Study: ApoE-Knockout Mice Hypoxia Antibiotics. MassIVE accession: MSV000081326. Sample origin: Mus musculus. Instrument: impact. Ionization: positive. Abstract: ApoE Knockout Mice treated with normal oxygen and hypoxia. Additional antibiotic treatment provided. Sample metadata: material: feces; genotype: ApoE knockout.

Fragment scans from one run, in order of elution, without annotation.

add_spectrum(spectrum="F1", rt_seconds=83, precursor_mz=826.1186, ms2={128.0673: 59, 188.0725: 586, 189.0716: 88, 202.1038: 65, 205.0960: 211, 353.1424: 57, 464.1231: 57, 540.0040: 74, 569.0086: 62, 622.0289: 999, 623.0311: 228, 624.0386: 59, 678.0045: 55, 689.7946: 59})

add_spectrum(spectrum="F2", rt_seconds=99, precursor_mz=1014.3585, ms2={126.0548: 331, 138.0558: 899, 168.0665: 399, 186.0764: 601, 204.0867: 999, 205.0949: 190, 205.1182: 577, 213.0156: 523, 336.1300: 539, 398.0807: 321, 407.1653: 356, 458.6749: 242, 581.2195: 211, 766.7971: 190})

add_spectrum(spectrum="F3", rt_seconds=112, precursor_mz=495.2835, ms2={110.0712: 562, 130.0863: 710, 136.0750: 565, 147.1134: 664, 173.1292: 717, 183.1114: 506, 187.1449: 999, 197.1283: 694, 200.1401: 703, 201.1238: 569, 215.1398: 473, 244.1642: 549, 258.1077: 506, 466.2694: 513})

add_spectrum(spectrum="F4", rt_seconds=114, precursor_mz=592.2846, ms2={120.0804: 458, 129.1021: 144, 136.0753: 999, 147.1142: 195, 187.0738: 136, 189.0876: 224, 199.0712: 161, 219.1503: 211, 223.1079: 139, 244.1667: 443, 283.1449: 125, 286.1435: 128, 355.1945: 126, 362.1703: 170})

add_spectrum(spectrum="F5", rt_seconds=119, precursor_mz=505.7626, ms2={120.0809: 999, 121.0846: 102, 130.0867: 63, 147.1137: 75, 199.1093: 143, 215.1397: 124, 227.1029: 158, 249.1245: 86, 258.1453: 97, 267.1493: 165, 276.1388: 108, 277.1184: 134, 373.2075: 251, 474.2549: 80})

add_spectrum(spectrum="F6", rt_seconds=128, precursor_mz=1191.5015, ms2={337.2525: 91, 338.2590: 72, 462.2666: 999, 463.2686: 389, 464.2729: 108, 480.2775: 628, 481.2810: 233, 498.2881: 575, 499.2900: 122, 500.2865: 78, 516.2979: 110, 1013.5764: 108, 1014.5819: 73, 1031.5881: 130})

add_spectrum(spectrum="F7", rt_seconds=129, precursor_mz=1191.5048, ms2={337.2529: 138, 462.2675: 999, 463.2711: 318, 464.2699: 121, 480.2773: 820, 481.2830: 176, 482.2729: 82, 498.2873: 423, 499.2908: 163, 500.2887: 77, 516.2960: 156, 1013.5784: 101, 1031.5928: 136, 1032.5952: 93})

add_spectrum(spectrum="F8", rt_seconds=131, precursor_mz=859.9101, ms2={159.0904: 195, 185.1280: 184, 197.1324: 252, 226.1211: 203, 234.1101: 279, 238.0867: 225, 247.1309: 222, 462.2659: 409, 480.2757: 219, 512.2797: 211, 543.2431: 187, 592.3156: 198, 685.3145: 999, 686.3091: 309})

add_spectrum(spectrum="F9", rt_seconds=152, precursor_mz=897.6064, ms2={159.1157: 239, 173.1324: 160, 245.1562: 146, 337.2549: 294, 355.2631: 999, 356.2666: 288, 373.2737: 663, 374.2770: 201, 391.2835: 169, 407.2942: 185, 425.3042: 254, 453.2967: 293, 469.2945: 300, 471.3091: 198})

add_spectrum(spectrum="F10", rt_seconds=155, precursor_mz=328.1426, ms2={203.1119: 222, 208.0992: 551, 209.1075: 222, 215.1082: 486, 219.1729: 207, 229.1080: 289, 238.1100: 999, 239.1103: 232, 245.1146: 321, 247.1155: 237, 250.1075: 209, 259.1086: 461, 268.1194: 839, 298.1306: 680})

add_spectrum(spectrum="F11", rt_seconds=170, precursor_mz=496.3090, ms2={133.1016: 186, 145.1030: 156, 149.0977: 156, 149.1314: 156, 151.1145: 151, 157.0984: 131, 183.1160: 115, 184.0760: 168, 189.1321: 186, 201.1637: 133, 215.0966: 128, 399.3221: 118, 481.2941: 120, 496.3085: 999})

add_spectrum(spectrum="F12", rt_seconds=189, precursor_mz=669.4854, ms2={86.0959: 63, 154.0908: 86, 163.1285: 66, 189.1594: 66, 291.1517: 78, 318.1661: 71, 332.3077: 65, 457.2862: 65, 482.2992: 65, 540.0095: 71, 603.2831: 71, 622.0319: 118, 667.4655: 85, 669.4882: 999})

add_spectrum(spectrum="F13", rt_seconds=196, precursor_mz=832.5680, ms2={155.0115: 60, 268.2615: 112, 299.2582: 999, 300.2629: 178, 301.2626: 44, 357.2769: 44, 379.2264: 86, 380.2216: 42, 422.2631: 141, 423.2647: 77, 437.1945: 286, 438.1997: 128, 440.2753: 636, 441.2785: 82})

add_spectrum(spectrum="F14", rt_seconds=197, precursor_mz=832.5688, ms2={155.0105: 114, 184.0767: 97, 219.1399: 116, 268.2639: 131, 269.2601: 121, 299.2576: 999, 300.2613: 206, 326.2408: 99, 379.2220: 95, 419.1649: 82, 422.2576: 170, 437.1964: 469, 438.1951: 214, 440.2753: 557})

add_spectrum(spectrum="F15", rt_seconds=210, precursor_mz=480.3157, ms2={95.0844: 94, 117.0515: 76, 119.0876: 112, 137.0536: 132, 149.1340: 100, 159.0895: 132, 184.0700: 73, 189.1649: 74, 194.1656: 78, 216.1463: 116, 239.1540: 80, 258.9584: 76, 308.2863: 74, 480.3148: 999})

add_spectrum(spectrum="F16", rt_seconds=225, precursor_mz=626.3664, ms2={286.0707: 69, 292.3019: 234, 293.2990: 49, 310.3099: 51, 432.2904: 51, 455.9942: 53, 477.9966: 60, 479.9854: 56, 534.3204: 68, 540.0149: 69, 541.0113: 138, 622.0300: 79, 623.0318: 999, 624.0333: 328})

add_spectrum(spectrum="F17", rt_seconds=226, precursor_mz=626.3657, ms2={207.0116: 55, 245.9317: 66, 286.0728: 73, 292.2994: 104, 331.9531: 72, 390.2740: 59, 476.0008: 53, 477.9897: 67, 534.3228: 57, 541.0154: 115, 542.0140: 76, 622.0259: 103, 623.0293: 999, 624.0339: 376})

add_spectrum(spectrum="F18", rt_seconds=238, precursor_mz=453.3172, ms2={98.9845: 54, 115.0374: 199, 116.0254: 54, 137.0606: 63, 144.0889: 54, 145.1033: 56, 163.0751: 54, 169.1007: 58, 185.1547: 61, 201.1675: 76, 205.1526: 59, 322.3069: 59, 437.2934: 56, 453.3168: 999})

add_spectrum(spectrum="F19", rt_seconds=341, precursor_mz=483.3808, ms2={130.1445: 56, 149.1307: 61, 153.0864: 53, 194.1327: 67, 202.1180: 53, 264.1403: 51, 287.2339: 56, 303.2735: 67, 325.1951: 59, 454.3939: 51, 465.3329: 82, 481.3194: 53, 481.3710: 53, 483.3801: 999})

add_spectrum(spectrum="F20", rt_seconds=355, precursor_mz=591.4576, ms2={105.9994: 48, 124.0740: 59, 255.0700: 45, 282.2639: 44, 292.2994: 78, 293.2080: 193, 294.2113: 113, 321.2406: 262, 322.2453: 86, 334.2455: 47, 372.3734: 47, 413.3776: 54, 589.4532: 44, 591.4583: 999})

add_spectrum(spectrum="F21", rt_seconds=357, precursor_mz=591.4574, ms2={115.0821: 76, 117.0645: 78, 121.0779: 78, 176.0936: 90, 219.1518: 81, 219.1833: 121, 227.1056: 90, 287.1631: 86, 293.2128: 347, 294.2167: 86, 321.2433: 136, 322.1535: 81, 322.2430: 100, 591.4600: 999})

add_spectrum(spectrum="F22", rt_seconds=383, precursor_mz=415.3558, ms2={123.0558: 53, 143.0963: 61, 151.0765: 999, 151.9846: 56, 152.0783: 130, 165.0932: 56, 177.0890: 61, 191.1052: 314, 192.1123: 60, 195.1105: 68, 199.0860: 56, 205.1246: 74, 291.1581: 77, 413.3007: 54})

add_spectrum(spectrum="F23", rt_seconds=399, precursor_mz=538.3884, ms2={228.1395: 263, 230.1563: 248, 258.1859: 878, 259.1865: 199, 270.1820: 157, 282.2738: 229, 286.2159: 206, 354.2458: 131, 356.2220: 187, 372.2519: 414, 384.2525: 180, 400.2831: 999, 401.2866: 263, 402.2919: 157})

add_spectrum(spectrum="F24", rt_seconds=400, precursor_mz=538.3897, ms2={214.1579: 120, 228.1414: 145, 230.1565: 156, 243.1560: 98, 258.1862: 999, 259.1874: 222, 260.1952: 103, 275.1530: 95, 286.2229: 85, 356.2189: 98, 372.2533: 208, 373.2589: 105, 400.2837: 465, 401.2860: 149})

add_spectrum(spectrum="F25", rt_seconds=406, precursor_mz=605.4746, ms2={236.2368: 205, 238.2649: 65, 252.2726: 63, 254.2417: 95, 264.2714: 63, 268.3246: 65, 290.2928: 85, 292.2401: 65, 306.2491: 63, 307.2254: 243, 321.2414: 336, 321.2961: 91, 603.4116: 89, 605.4730: 999})

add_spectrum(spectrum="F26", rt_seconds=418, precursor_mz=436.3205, ms2={188.1077: 162, 202.1246: 106, 217.1469: 292, 218.1481: 85, 308.1633: 76, 309.1660: 90, 336.1962: 269, 337.1980: 87, 364.2262: 999, 365.2305: 380, 366.2409: 85, 380.2581: 552, 381.2627: 102, 436.3210: 123})

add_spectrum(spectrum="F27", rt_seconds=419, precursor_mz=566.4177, ms2={228.1350: 124, 230.1529: 61, 242.1622: 77, 243.1648: 113, 258.1799: 94, 271.1919: 84, 282.2811: 74, 286.2159: 999, 287.1847: 64, 287.2232: 199, 310.3125: 74, 384.2551: 144, 400.2849: 838, 401.2886: 150})

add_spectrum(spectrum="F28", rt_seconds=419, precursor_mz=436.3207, ms2={188.1075: 119, 202.1214: 64, 217.1462: 171, 308.1645: 79, 324.1960: 140, 336.1957: 253, 337.1976: 85, 352.2234: 55, 364.2272: 999, 365.2311: 304, 366.2313: 57, 380.2570: 413, 381.2608: 132, 436.3201: 125})

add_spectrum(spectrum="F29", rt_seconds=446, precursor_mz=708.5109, ms2={97.1035: 98, 125.0013: 200, 184.0742: 999, 439.1987: 255, 495.2632: 627, 496.2724: 155, 551.2138: 106, 551.3297: 574, 552.3321: 319, 607.3958: 434, 608.3823: 176, 618.2001: 102, 663.4565: 540, 664.4512: 123})

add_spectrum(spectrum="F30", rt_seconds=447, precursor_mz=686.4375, ms2={97.0623: 51, 175.1355: 79, 224.2011: 46, 264.2584: 59, 268.2439: 46, 282.2820: 59, 429.2818: 56, 431.2728: 53, 497.2750: 54, 553.3314: 65, 600.3724: 49, 666.4622: 58, 666.6471: 60, 686.4388: 999})

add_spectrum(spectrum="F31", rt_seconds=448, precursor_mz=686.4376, ms2={83.0887: 45, 95.0889: 46, 104.1094: 37, 161.1358: 37, 184.0782: 36, 282.2802: 107, 300.2910: 49, 313.2110: 41, 392.3992: 40, 497.2660: 41, 553.3494: 60, 610.4001: 55, 666.6367: 41, 686.4382: 999})

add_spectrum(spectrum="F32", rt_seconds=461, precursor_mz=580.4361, ms2={228.1356: 164, 240.2679: 151, 286.1750: 132, 286.2175: 999, 287.2197: 259, 299.3044: 127, 318.1736: 132, 323.2913: 122, 398.2749: 127, 414.2212: 122, 414.3040: 540, 415.3045: 181, 416.3154: 127, 578.6581: 127})
